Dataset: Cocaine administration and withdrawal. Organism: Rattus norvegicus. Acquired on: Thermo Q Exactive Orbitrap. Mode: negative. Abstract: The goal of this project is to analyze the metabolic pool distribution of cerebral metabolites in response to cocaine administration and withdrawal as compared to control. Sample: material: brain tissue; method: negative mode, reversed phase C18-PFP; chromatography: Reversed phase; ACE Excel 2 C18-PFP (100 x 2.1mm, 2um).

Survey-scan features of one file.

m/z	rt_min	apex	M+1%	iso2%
381.2	5.17	1.4e4	-	-
400.3	5.17	1.3e4	-	-
977.2	5.17	1.2e4	92	-
950.9	5.17	1.0e4	-	-
472.4	5.17	8.8e3	-	-
506.5	5.17	8.6e3	-	-
443.3	5.17	8.6e3	-	-
864.4	5.17	8.5e3	-	-
967.2	5.17	8.2e3	-	-
586.6	5.17	8.1e3	-	-
390.3	5.17	6.9e3	-	-
460.4	5.17	6.9e3	-	-
531.4	5.17	6.1e3	-	-
163.1	5.17	5.9e3	-	-
914.3	5.17	5.8e3	-	-
718.6	5.17	5.5e3	-	-
795.6	5.17	5.3e3	-	-
748.3	5.17	8.9e3	-	-
867.2	5.17	8.7e3	-	-
969.9	5.17	7.8e3	-	-
717.5	5.17	6.9e3	-	-
877.8	5.17	6.7e3	-	-
727.3	5.17	6.6e3	-	-
894.1	5.17	6.2e3	-	-
823.6	5.17	6.1e3	-	-
459.4	5.17	6.0e3	-	-
519.2	5.17	5.8e3	-	-
263.2	5.18	2.4e4	-	-
705.2	5.18	2.1e4	-	-
235.2	5.18	1.7e4	-	-
359.4	5.18	1.6e4	-	-
766.3	5.18	1.5e4	-	-
384.3	5.18	1.5e4	-	-
932.1	5.18	1.0e4	-	-
811.0	5.18	9.3e3	-	-
838.1	5.18	8.3e3	-	-
473.2	5.18	7.6e3	-	-
726.7	5.18	6.3e3	-	-
427.9	5.19	2.8e4	34	-
359.2	5.19	2.3e4	-	-
291.2	5.19	2.0e4	-	-
417.2	5.19	1.8e4	-	-
370.3	5.19	1.4e4	-	-
444.5	5.19	1.1e4	-	-
267.2	5.19	1.9e4	-	-
964.4	5.19	1.8e4	-	-
343.3	5.19	1.2e4	-	-
808.9	5.19	1.1e4	80	-
843.2	5.19	9.9e3	-	-
388.2	5.19	9.7e3	-	-
627.5	5.19	6.5e3	50	-
87.1	5.19	5.1e3	-	-
933.3	5.20	1.1e4	-	-
373.1	5.20	1.0e4	-	-
989.8	5.20	8.6e3	-	-
351.3	5.20	7.8e3	-	-
896.3	5.20	7.5e3	-	-
770.7	5.20	6.5e3	-	-
195.1	5.20	5.9e3	-	-
497.4	5.20	5.6e3	-	-
904.4	5.20	5.6e3	-	-
481.4	5.20	5.6e3	-	-
975.9	5.21	3.1e4	-	-
461.2	5.21	2.7e4	33	-
354.3	5.21	2.2e4	-	-
387.1	5.21	2.0e4	-	-
541.3	5.21	1.7e4	-	-
820.9	5.21	1.6e4	-	-
562.6	5.21	1.3e4	-	-
529.2	5.21	9.8e3	-	-
410.3	5.21	8.8e3	-	-
219.2	5.21	8.3e3	-	-
905.9	5.21	8.2e3	-	-
326.2	5.21	7.4e3	-	-
523.3	5.21	7.3e3	-	-
411.4	5.21	5.4e3	-	-
756.6	5.21	5.2e3	-	-
243.2	5.21	2.4e4	-	-
955.8	5.21	1.8e4	-	-
381.2	5.21	1.7e4	-	-
306.3	5.21	1.5e4	-	-
929.1	5.21	1.4e4	-	-
315.2	5.21	1.3e4	-	-
307.3	5.21	1.3e4	-	-
565.2	5.21	1.2e4	-	-
447.3	5.21	1.0e4	-	-
973.3	5.21	8.0e3	-	-
480.2	5.21	7.3e3	-	-
743.7	5.21	6.9e3	-	-
868.2	5.21	6.7e3	-	-
377.3	5.21	6.2e3	-	-
316.6	5.21	6.1e3	-	-
923.1	5.21	5.3e3	-	-
403.2	5.22	3.1e4	-	-
91.0	5.22	2.7e4	-	-
840.3	5.22	2.6e4	-	-
450.5	5.22	2.2e4	-	-
371.1	5.22	1.7e4	-	-
837.6	5.22	1.6e4	-	-
892.9	5.22	1.4e4	-	-
